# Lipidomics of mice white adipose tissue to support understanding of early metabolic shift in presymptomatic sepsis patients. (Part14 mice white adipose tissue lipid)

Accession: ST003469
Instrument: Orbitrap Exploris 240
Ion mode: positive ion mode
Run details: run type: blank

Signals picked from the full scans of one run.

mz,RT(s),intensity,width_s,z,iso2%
228.269,1260,5.2e4,6,-,-
583.879,1260,5.0e4,7,-,-
398.890,1260,4.9e4,6,-,-
511.328,1260,4.8e4,4,-,-
310.009,1261,2.3e5,104,-,-
220.039,1261,1.5e5,43,-,-
281.905,1261,1.5e5,7,-,-
312.363,1261,1.3e5,5,-,-
273.167,1261,1.1e5,42,-,-
431.932,1261,1.0e5,4,-,-
369.429,1261,1.0e5,7,-,-
621.842,1261,9.2e4,6,-,-
876.531,1261,8.4e4,249,-,-
363.944,1261,8.2e4,6,-,-
757.816,1261,6.2e4,5,-,-
285.154,1261,6.1e4,10,-,-
653.409,1261,5.5e4,9,-,-
389.973,1261,5.4e4,8,-,-
993.952,1261,2.2e5,3,1,-
279.179,1261,2.1e5,7,-,-
476.907,1261,1.8e5,6,1,-
346.009,1261,1.8e5,9,-,-
340.932,1261,1.5e5,7,-,-
257.197,1261,1.5e5,13,-,-
261.131,1261,1.4e5,54,-,-
378.900,1261,1.2e5,5,-,-
553.855,1261,1.1e5,6,-,-
204.957,1261,9.8e4,7,-,-
624.848,1261,8.0e4,7,-,-
689.830,1261,7.2e4,4,-,-
349.018,1261,7.0e4,5,-,-
825.805,1261,6.1e4,5,-,-
816.846,1261,6.1e4,5,-,-
634.876,1262,2.1e5,5,-,-
702.864,1262,1.9e5,5,-,-
446.888,1262,1.8e5,4,-,-
612.882,1262,1.5e5,5,-,-
544.894,1262,1.5e5,7,-,-
770.851,1262,1.5e5,4,-,-
395.411,1262,1.4e5,3,-,-
